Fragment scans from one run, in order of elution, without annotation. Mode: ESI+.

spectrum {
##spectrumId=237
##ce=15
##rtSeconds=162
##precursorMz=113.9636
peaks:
[81.3762,100]
[90.2904,67]
[72.9361,56]
[82.2080,56]
[66.1535,46]
}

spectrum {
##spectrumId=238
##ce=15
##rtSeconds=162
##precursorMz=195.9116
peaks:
[117.9376,100]
[178.1555,81]
[138.9670,74]
[155.0029,73]
[148.1759,70]
[138.9612,62]
[155.0595,62]
[124.9664,57]
[55.9327,51]
[120.9502,51]
[96.9591,49]
[150.0910,38]
}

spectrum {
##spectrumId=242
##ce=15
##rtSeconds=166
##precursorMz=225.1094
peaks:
[149.9059,100]
[132.9039,49]
[167.9142,30]
[137.9639,27]
[151.1545,23]
[57.0358,22]
[138.1653,18]
[186.0122,17]
[199.0464,16]
[160.1627,15]
[200.1643,15]
[216.0156,13]
[132.0434,13]
[168.0825,12]
[211.0506,12]
[119.0968,12]
[178.9719,12]
[138.8872,11]
[168.0627,11]
[174.2015,11]
[132.9601,11]
[167.9217,11]
[199.8246,11]
[207.0310,11]
[75.9557,10]
[135.9103,10]
[141.9845,10]
[207.9877,10]
}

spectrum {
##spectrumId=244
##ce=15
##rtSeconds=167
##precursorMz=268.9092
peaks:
[184.0061,100]
[189.0432,46]
[149.9065,43]
[150.9141,33]
[153.8642,33]
[195.0821,29]
[132.9035,28]
[210.8831,27]
[146.0252,25]
[134.0893,25]
[197.1413,25]
[188.0388,23]
[155.0596,21]
[113.9632,20]
[119.0849,20]
[134.0618,20]
[260.7874,20]
[174.1013,19]
[99.0431,18]
[121.0734,18]
[136.9672,18]
[107.0826,17]
[174.0221,17]
[171.8528,17]
[183.0780,16]
[139.1844,16]
[165.0688,16]
[169.9756,16]
}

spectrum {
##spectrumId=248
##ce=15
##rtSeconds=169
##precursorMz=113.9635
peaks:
[60.0079,100]
[63.9766,96]
[63.9982,92]
[73.8746,74]
[100.1108,74]
[98.9042,68]
[99.1165,52]
[52.9586,50]
[78.0187,44]
[72.9771,42]
[91.0460,38]
[94.0540,38]
[100.0173,38]
}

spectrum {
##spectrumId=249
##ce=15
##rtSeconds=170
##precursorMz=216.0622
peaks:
[196.9013,100]
[134.1593,98]
[189.1304,83]
[204.0787,83]
[152.9284,78]
[160.9708,73]
[180.8522,73]
[119.0869,68]
[108.0678,59]
[117.0674,59]
[130.9772,58]
[149.9735,56]
[117.9604,54]
[136.9333,54]
[128.9095,51]
[116.9076,49]
[173.0934,49]
[116.0669,46]
[145.0636,46]
[159.9558,46]
[115.0532,44]
[116.9295,44]
[121.9810,44]
[160.0687,44]
[113.9486,43]
[169.0735,39]
[132.9602,37]
[149.8363,37]
}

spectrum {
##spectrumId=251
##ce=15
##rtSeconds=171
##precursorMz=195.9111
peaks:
[113.9651,100]
[118.9220,64]
[110.9795,60]
[117.9336,58]
[168.8799,53]
[171.9808,45]
[156.8872,40]
[156.9758,40]
[134.9078,34]
[167.0694,33]
[75.9357,32]
[180.0768,32]
[112.9551,27]
[155.0867,26]
[128.0622,25]
[150.0522,25]
[111.0924,24]
[176.1703,23]
[117.9592,22]
[67.9584,22]
[138.9609,21]
}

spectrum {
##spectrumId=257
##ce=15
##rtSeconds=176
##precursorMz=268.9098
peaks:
[203.0139,100]
[212.9424,97]
[148.9931,84]
[249.0049,69]
[166.0773,66]
[113.9637,64]
[137.0591,60]
[139.8652,60]
[147.1148,60]
[149.9072,60]
[237.1268,58]
[169.0792,57]
[152.1072,51]
[187.1070,49]
[130.9097,46]
[120.0903,45]
[160.0529,43]
[160.1130,43]
[145.1059,40]
[166.0562,40]
[209.1364,40]
[123.0155,39]
[162.8319,37]
[182.9302,37]
[151.9150,36]
[152.9793,36]
[182.9185,36]
[165.0482,34]
}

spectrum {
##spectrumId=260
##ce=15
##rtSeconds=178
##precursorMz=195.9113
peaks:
[135.9226,100]
[87.0607,59]
[55.0343,48]
[130.8981,45]
[158.9641,42]
[100.8510,41]
[156.9670,41]
[93.0737,39]
[140.9581,38]
[136.9285,35]
[133.9176,34]
[149.9064,34]
[180.9963,34]
[147.1191,33]
[180.0768,33]
[155.9815,32]
[87.8934,31]
[120.9516,30]
[129.9811,30]
[102.0471,30]
[124.9911,28]
[117.0560,26]
[166.0848,26]
[137.8844,21]
[157.9628,21]
[185.9624,21]
[124.9037,20]
[102.9970,20]
}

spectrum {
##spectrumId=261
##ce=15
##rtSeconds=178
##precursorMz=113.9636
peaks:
[65.7720,100]
[70.0643,41]
}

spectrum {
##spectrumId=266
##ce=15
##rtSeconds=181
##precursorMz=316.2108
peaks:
[81.0703,100]
[316.2117,74]
[99.0799,52]
[298.6910,27]
[122.8959,20]
[82.0745,19]
[85.0271,17]
[191.9209,17]
[119.0841,16]
[305.8873,13]
[270.8374,12]
[121.1585,12]
[263.9240,12]
[192.7769,12]
[209.8735,12]
[215.7849,12]
[251.7455,12]
[287.1247,11]
[248.0922,11]
[161.1667,11]
[236.1343,10]
[257.1424,10]
[297.0075,10]
[283.9974,9]
[210.9584,9]
[228.0387,9]
[216.7914,8]
[84.0795,8]
}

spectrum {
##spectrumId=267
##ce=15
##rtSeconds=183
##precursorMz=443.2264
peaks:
[443.2310,100]
[405.2215,72]
[225.0962,52]
[384.1764,49]
[249.0938,39]
[225.0881,29]
[210.0681,29]
[107.0506,28]
[114.1023,27]
[131.0483,26]
[97.0737,24]
[207.0800,24]
[189.0573,23]
[115.1040,22]
[184.0774,20]
[212.9215,18]
[147.0447,17]
[131.1306,17]
[277.7487,17]
[324.8065,17]
[351.7683,17]
[208.0899,16]
[384.0907,16]
[226.0924,16]
[179.1114,16]
[295.0962,15]
[72.0836,15]
[271.1338,15]
}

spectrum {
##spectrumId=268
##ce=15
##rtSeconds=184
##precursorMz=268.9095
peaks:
[161.9907,100]
[217.1953,85]
[132.9035,77]
[196.1131,75]
[130.9081,63]
[167.9899,62]
[139.0546,60]
[154.9779,58]
[166.9314,57]
[182.9965,57]
[121.9806,55]
[258.0797,54]
[103.0542,52]
[167.9161,49]
[131.1451,45]
[150.9021,45]
[192.8667,45]
[195.1164,43]
[173.0238,41]
[135.9817,40]
[214.8289,40]
[141.9738,38]
[213.1672,38]
[117.9684,37]
[150.0442,37]
[182.1110,37]
[127.0576,37]
[72.9380,36]
}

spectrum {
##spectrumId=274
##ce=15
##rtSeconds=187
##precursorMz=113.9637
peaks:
[103.9458,100]
}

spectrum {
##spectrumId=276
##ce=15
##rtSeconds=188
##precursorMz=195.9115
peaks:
[120.9514,100]
[72.9379,88]
[161.0947,74]
[144.0831,70]
[118.0642,61]
[116.9615,46]
[117.9349,46]
[139.9607,40]
[96.9592,36]
[158.9675,36]
[138.9657,32]
[126.9023,30]
[118.9726,29]
[90.9467,26]
[114.9380,22]
}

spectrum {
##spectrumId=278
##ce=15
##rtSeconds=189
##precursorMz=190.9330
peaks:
[107.0499,100]
[137.8639,90]
[135.0430,85]
[131.9422,83]
[150.9155,83]
[166.0352,71]
[114.9450,68]
[70.9460,59]
[104.0282,58]
[104.9572,56]
[171.1027,56]
[173.8982,54]
[72.9364,51]
[100.8781,51]
[104.0778,49]
[155.8873,49]
[107.9576,46]
[165.8860,46]
[71.9520,41]
[158.9123,39]
[66.9699,37]
[95.1271,37]
[97.8573,37]
[97.9693,37]
[153.1241,37]
[159.7974,37]
}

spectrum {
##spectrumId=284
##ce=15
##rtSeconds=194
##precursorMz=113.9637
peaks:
[70.9361,100]
[73.9530,77]
[52.9443,72]
[58.0151,68]
[89.0883,65]
[88.9091,51]
[107.1158,44]
[52.9727,42]
[104.9555,40]
[110.0422,40]
[61.0118,37]
[71.9488,35]
[70.0644,29]
}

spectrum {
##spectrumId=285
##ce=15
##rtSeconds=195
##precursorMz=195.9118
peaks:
[168.0405,100]
[169.0735,77]
[130.8997,75]
[103.1229,66]
[168.9229,66]
[169.1361,66]
[110.0950,63]
[74.9384,59]
[162.9240,57]
[154.0784,52]
[120.9540,50]
[89.9417,50]
[168.0769,45]
[113.9626,41]
[127.0531,34]
}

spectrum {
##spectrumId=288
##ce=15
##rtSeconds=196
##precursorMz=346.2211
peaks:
[137.0681,100]
[121.0888,97]
[284.8480,81]
[299.1863,81]
[235.1243,78]
[207.1193,64]
[299.1251,64]
[113.0846,61]
[140.9761,61]
[159.9997,61]
[162.0132,61]
[339.2874,57]
[284.2959,55]
[259.1970,54]
[277.9376,52]
[124.9795,49]
[276.3302,49]
[262.1673,48]
[159.9942,46]
[120.0783,45]
[157.1019,45]
[243.1084,41]
[147.1160,39]
[162.0770,39]
[192.9142,39]
[217.8196,39]
[235.1494,39]
[198.8247,38]
}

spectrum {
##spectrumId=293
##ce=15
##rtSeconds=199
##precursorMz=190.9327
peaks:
[131.9380,100]
[165.0702,93]
[79.0523,69]
[128.9243,57]
[77.0350,44]
[151.8674,44]
[132.9005,42]
[130.9082,38]
[142.9409,36]
[178.0753,36]
[173.0472,33]
}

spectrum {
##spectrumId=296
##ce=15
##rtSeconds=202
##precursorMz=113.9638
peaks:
[86.9582,100]
[56.0616,97]
[64.0429,77]
[94.9510,61]
[98.0747,54]
[58.9961,52]
[109.1385,49]
[57.9719,43]
[52.0619,37]
[59.8946,31]
[111.9335,28]
[73.9751,25]
}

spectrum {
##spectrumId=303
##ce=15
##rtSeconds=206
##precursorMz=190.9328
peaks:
[107.0495,100]
[135.0443,50]
[104.0484,35]
[118.0633,34]
[150.0752,32]
[130.9672,23]
[112.9917,21]
[147.0445,20]
[96.9572,19]
[146.0773,19]
[82.9388,18]
[106.0621,17]
[165.9587,16]
[70.9176,12]
}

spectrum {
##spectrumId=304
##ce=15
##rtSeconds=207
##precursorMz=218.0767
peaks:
[128.0624,100]
[110.9692,87]
[118.9196,66]
[143.0745,55]
[163.0343,54]
[81.0689,50]
[190.0534,41]
[214.8296,40]
[196.8476,36]
[163.0776,32]
[163.1920,27]
[164.0834,27]
[119.0818,27]
[205.0981,22]
[130.9074,21]
[164.0381,20]
[135.8710,20]
[138.9655,20]
[191.0123,20]
[119.0870,19]
[150.9193,18]
[145.9511,17]
[168.1314,17]
[169.8917,17]
[202.9992,17]
[205.0846,17]
[164.0436,15]
}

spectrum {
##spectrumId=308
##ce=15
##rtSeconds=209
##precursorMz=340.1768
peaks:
[340.1813,100]
[97.9377,74]
[227.2674,59]
[226.0265,53]
[277.0953,53]
[287.8304,48]
[294.8728,45]
[246.9929,42]
[325.2312,40]
[276.1234,39]
[321.1628,36]
[305.0923,35]
[219.2020,34]
[295.9623,34]
[60.0113,34]
[194.8113,33]
[278.1137,33]
[177.1041,33]
[178.1293,32]
[227.8410,32]
[183.1323,29]
[297.1228,26]
[117.1342,25]
[276.8280,25]
[327.0349,25]
[120.0273,24]
[180.9994,24]
[192.9293,24]
}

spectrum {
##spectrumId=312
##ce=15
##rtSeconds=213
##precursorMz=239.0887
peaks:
[110.9752,100]
[156.9811,26]
[110.9796,22]
[151.9322,20]
[97.9671,19]
[151.9128,18]
[184.0335,16]
[214.9088,16]
[138.9714,16]
[94.9978,14]
[134.9007,14]
[138.9105,14]
[130.9122,13]
[192.9763,13]
[200.0563,13]
[171.8619,12]
[139.8859,12]
[157.0979,11]
[140.9891,11]
[150.9129,11]
[132.9099,11]
[149.9078,10]
[154.0812,10]
[198.0182,10]
[109.0746,10]
[109.8749,9]
[71.9539,9]
[207.0825,9]
}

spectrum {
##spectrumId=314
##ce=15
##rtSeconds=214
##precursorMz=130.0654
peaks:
[56.0479,100]
[115.0872,86]
[90.9162,78]
[115.9663,78]
[96.0467,76]
[122.9635,76]
[102.9447,72]
[116.0814,72]
[100.0742,67]
[64.9138,60]
[90.0331,59]
[53.0029,58]
[75.9798,52]
[112.1524,52]
[72.0207,50]
[128.0630,50]
[128.0551,48]
[108.0045,47]
[130.0676,42]
[128.0454,38]
[72.9875,36]
[103.0551,34]
[95.1022,30]
[107.9889,30]
[111.8693,30]
}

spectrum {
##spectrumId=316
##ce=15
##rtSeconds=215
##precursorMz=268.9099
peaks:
[116.0580,100]
[192.9131,93]
[166.9373,87]
[173.8707,80]
[187.9941,77]
[221.9480,71]
[131.0499,63]
[157.8687,56]
[188.8562,50]
[106.0662,49]
[226.1512,47]
[156.8938,47]
[228.8642,46]
[194.0947,44]
[165.0286,41]
[229.8910,41]
[214.8299,40]
[139.8642,39]
[198.1355,39]
[111.9945,37]
[181.0508,37]
[189.1289,37]
[241.2414,37]
[185.8688,34]
[227.1767,34]
[156.8885,34]
[159.1201,33]
[228.9376,33]
}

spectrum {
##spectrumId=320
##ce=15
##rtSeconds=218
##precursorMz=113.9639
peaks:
[98.8740,100]
[53.9747,96]
[82.0208,70]
[54.9974,65]
[100.9446,65]
[62.8975,57]
[95.9450,43]
[101.0384,43]
[91.9284,40]
}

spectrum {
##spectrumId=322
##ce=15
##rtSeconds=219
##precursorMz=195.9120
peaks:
[113.9636,100]
[145.0352,74]
[72.9388,51]
[171.8558,46]
[135.0456,43]
[60.9854,37]
[115.9638,35]
[156.8879,29]
[140.1419,29]
}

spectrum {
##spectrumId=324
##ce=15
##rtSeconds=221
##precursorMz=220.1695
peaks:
[115.0555,100]
[133.9108,86]
[132.9030,82]
[140.9460,76]
[118.9197,71]
[105.0024,64]
[204.0833,56]
[191.0004,50]
[124.0655,45]
[151.9215,41]
[192.0926,39]
[218.0967,38]
[203.0599,35]
[161.0631,33]
[150.9150,30]
[138.9619,29]
[152.0619,29]
[186.9399,29]
[194.8723,27]
[122.9462,26]
[149.9094,23]
[137.9628,21]
}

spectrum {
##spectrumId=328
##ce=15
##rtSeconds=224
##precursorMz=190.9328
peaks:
[135.0455,100]
[132.9043,74]
[107.0480,57]
[79.0542,54]
[169.9250,54]
[146.0741,34]
[101.9384,32]
[113.9730,32]
[174.0496,32]
[107.1109,29]
[148.9339,29]
[165.0429,28]
[111.9672,25]
[112.9561,22]
}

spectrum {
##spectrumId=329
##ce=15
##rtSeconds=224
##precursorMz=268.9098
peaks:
[148.0724,100]
[141.9100,72]
[156.8891,64]
[147.1145,58]
[149.9053,54]
[166.0127,49]
[115.0548,49]
[139.8651,44]
[236.8730,44]
[82.0140,40]
[195.9488,40]
[198.9328,37]
[253.2014,37]
[155.8634,36]
[208.1744,35]
[181.9328,33]
[203.0224,32]
[189.9098,28]
[133.9126,28]
[258.0820,27]
[140.8725,26]
[229.9738,26]
[111.0130,25]
[176.0939,25]
[200.8793,25]
[127.0059,24]
[128.8947,23]
[191.0135,23]
}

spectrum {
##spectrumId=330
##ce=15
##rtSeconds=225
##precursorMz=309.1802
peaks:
[209.8727,100]
[250.9000,23]
[227.8813,17]
[227.8865,14]
[192.8701,10]
[210.8794,9]
[211.8716,9]
[245.8971,7]
[210.8729,6]
[252.8959,4]
[210.8849,4]
}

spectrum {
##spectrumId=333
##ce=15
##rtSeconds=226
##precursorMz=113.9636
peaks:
[74.7950,100]
[88.3484,83]
}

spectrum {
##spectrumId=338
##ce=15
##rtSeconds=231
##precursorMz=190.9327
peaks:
[132.9048,100]
[141.9327,79]
[135.0451,48]
[153.8023,39]
[105.1013,31]
[128.0949,26]
[72.9664,24]
[130.0417,22]
[137.0513,22]
[54.0181,22]
[72.0275,20]
[107.0505,19]
[135.0404,19]
[105.9271,18]
[132.9583,17]
[150.9122,16]
[181.8589,16]
[186.9528,16]
[96.9657,15]
[168.8721,15]
[98.9710,14]
[158.9867,14]
[165.0432,13]
[99.1253,13]
[68.0958,12]
[176.8998,12]
[182.1071,12]
[116.9757,12]
}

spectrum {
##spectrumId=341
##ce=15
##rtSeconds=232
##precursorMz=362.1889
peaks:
[259.1983,100]
[274.3039,96]
[209.8584,94]
[303.7554,85]
[131.0799,79]
[175.0768,70]
[174.1381,68]
[257.8229,62]
[174.8773,60]
[226.9401,57]
[220.1253,55]
[269.8365,53]
[323.2265,53]
[235.0960,49]
[345.7586,49]
[121.0691,47]
[234.8143,45]
[167.0846,42]
[185.1303,42]
[256.9164,42]
[191.1072,40]
[197.1436,40]
[128.0499,38]
[252.9667,38]
[142.0717,36]
[165.1042,36]
[217.7986,36]
[330.2035,36]
}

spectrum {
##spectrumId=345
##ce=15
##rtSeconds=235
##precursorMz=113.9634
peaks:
[58.8873,100]
[58.6786,71]
[104.7511,63]
[73.3867,63]
[91.3599,48]
[104.5738,27]
[62.5633,24]
[104.7730,22]
}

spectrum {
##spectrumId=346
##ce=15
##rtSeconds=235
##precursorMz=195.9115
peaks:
[120.9518,100]
[176.9305,67]
[136.0454,60]
[130.9422,52]
[154.9825,52]
[167.0863,48]
[133.1019,47]
[72.9343,45]
[97.0302,45]
[151.1008,38]
[174.0835,38]
[160.9216,31]
[113.9626,31]
[132.9041,28]
}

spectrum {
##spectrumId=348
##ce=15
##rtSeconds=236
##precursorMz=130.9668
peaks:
[89.0363,100]
[95.9538,96]
[98.9643,77]
[126.9567,74]
[124.9625,66]
}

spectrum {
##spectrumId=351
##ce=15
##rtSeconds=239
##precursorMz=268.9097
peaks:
[158.8917,100]
[120.9541,92]
[210.9228,80]
[93.0671,72]
[139.8637,72]
[109.1023,70]
[167.8749,66]
[77.0388,60]
[211.8825,59]
[178.0797,58]
[155.8552,54]
[167.0729,52]
[169.0281,50]
[209.8741,48]
[141.8786,44]
[172.8657,44]
[202.9484,44]
[182.0919,42]
[259.8255,42]
[96.9586,40]
[167.9182,40]
[210.8820,40]
[148.9242,38]
[184.8638,38]
[117.0664,34]
[155.8616,30]
[166.9343,30]
[235.8231,30]
}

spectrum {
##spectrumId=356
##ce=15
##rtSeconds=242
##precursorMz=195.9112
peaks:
[115.9631,100]
[145.0928,91]
[172.1413,91]
[88.1239,73]
[139.9608,70]
[130.9622,68]
[158.1169,68]
[153.0704,66]
[156.8883,66]
[118.0748,64]
[114.1048,57]
[154.8980,55]
[155.9999,54]
[59.0266,53]
[124.9135,50]
[125.0257,50]
[59.9922,46]
[158.9603,46]
[113.9626,41]
[128.0622,41]
[120.9491,38]
[155.1983,36]
[105.8932,34]
[112.0491,34]
[157.8828,34]
[167.8651,34]
[113.9835,32]
[122.9451,32]
}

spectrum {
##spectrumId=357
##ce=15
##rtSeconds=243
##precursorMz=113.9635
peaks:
[87.6165,100]
[59.5755,86]
[50.2084,57]
}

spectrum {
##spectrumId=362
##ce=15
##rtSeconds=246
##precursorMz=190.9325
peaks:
[135.0449,100]
[132.9016,92]
[138.1033,75]
[162.0204,63]
[112.9033,55]
[113.9626,49]
[173.9509,49]
[145.8887,47]
[149.9033,47]
[177.0486,43]
[72.9603,42]
[89.0398,41]
[82.0838,38]
[164.9077,37]
[94.1311,36]
[135.0378,34]
[69.0720,32]
[147.1913,32]
[122.1009,31]
[120.9637,28]
[121.9713,28]
[189.0671,28]
[102.0488,26]
[99.8774,26]
[59.9636,25]
[107.9208,25]
[108.0224,24]
[168.1909,24]
}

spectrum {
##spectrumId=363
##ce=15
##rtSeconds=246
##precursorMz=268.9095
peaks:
[149.9072,100]
[155.0877,72]
[167.9177,66]
[167.0852,54]
[132.9037,48]
[136.9334,44]
[213.2629,44]
[166.0751,42]
[120.9948,37]
[192.8693,33]
[125.0254,32]
[128.0646,31]
[137.0490,31]
[153.0710,29]
[81.9507,29]
[182.9345,28]
[193.8707,28]
[198.9347,28]
[255.3177,28]
[124.9691,26]
[193.9579,25]
[227.7582,24]
[166.9345,23]
[267.1733,23]
[138.0229,21]
[190.8688,21]
[210.8819,21]
[67.0524,20]
}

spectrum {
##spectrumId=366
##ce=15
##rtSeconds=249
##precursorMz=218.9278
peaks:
[96.9364,100]
[103.0231,48]
[140.9151,48]
[100.9132,39]
[127.0526,39]
[152.0354,39]
[92.0498,34]
[202.0737,34]
[136.9282,33]
[91.0520,31]
[129.9026,30]
[138.9660,26]
[110.0577,25]
[115.0559,25]
[153.1225,24]
[163.0746,24]
[130.0633,22]
[217.0907,20]
[140.9592,16]
}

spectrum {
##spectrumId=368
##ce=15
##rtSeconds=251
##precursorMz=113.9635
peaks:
[99.9799,100]
[60.0410,70]
[50.9311,58]
[88.9558,47]
[63.9844,46]
[96.9459,38]
[76.0769,35]
[86.9410,34]
[62.9893,30]
}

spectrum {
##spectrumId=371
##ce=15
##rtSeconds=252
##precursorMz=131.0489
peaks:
[91.0541,100]
[102.5619,71]
[121.8894,44]
}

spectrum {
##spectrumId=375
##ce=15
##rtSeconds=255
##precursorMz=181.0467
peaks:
[142.9893,100]
[139.9845,84]
[139.9236,58]
[148.9811,58]
[149.9076,58]
[110.0973,45]
[165.0719,41]
[97.9669,38]
[98.9625,34]
[96.9624,31]
[135.0565,30]
[146.9823,30]
[157.0360,28]
}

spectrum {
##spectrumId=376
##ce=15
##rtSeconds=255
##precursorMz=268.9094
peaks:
[155.8574,100]
[166.9290,68]
[121.0754,66]
[155.0731,65]
[208.9871,63]
[186.1347,60]
[227.8473,60]
[149.9048,59]
[212.9444,59]
[119.0839,57]
[230.1691,50]
[73.0537,43]
[173.8699,41]
[186.9429,38]
[245.9861,37]
[130.0683,35]
[165.0704,35]
[112.8948,32]
[194.9049,32]
[234.2356,32]
[128.0634,29]
[139.8663,29]
[114.9163,28]
[158.0648,28]
[255.1570,26]
[132.9015,24]
[194.9118,24]
[210.8819,23]
}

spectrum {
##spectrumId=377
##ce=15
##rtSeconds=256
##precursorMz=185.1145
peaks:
[143.0712,100]
[132.9012,85]
[138.9636,72]
[146.0892,72]
[130.0509,63]
[170.0559,61]
[148.1015,50]
[158.1039,50]
[121.9657,45]
[124.9450,41]
[126.8989,37]
[99.1230,34]
[158.0961,33]
[140.9696,30]
[146.9004,30]
}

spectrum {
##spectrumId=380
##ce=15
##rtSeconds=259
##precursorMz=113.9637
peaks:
[61.8951,100]
[62.0855,67]
[80.0339,63]
[104.0889,61]
[74.8827,53]
[74.0138,39]
[107.9335,39]
[73.9539,35]
[113.9619,31]
}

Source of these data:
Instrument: Waters SYNAPT G2-S
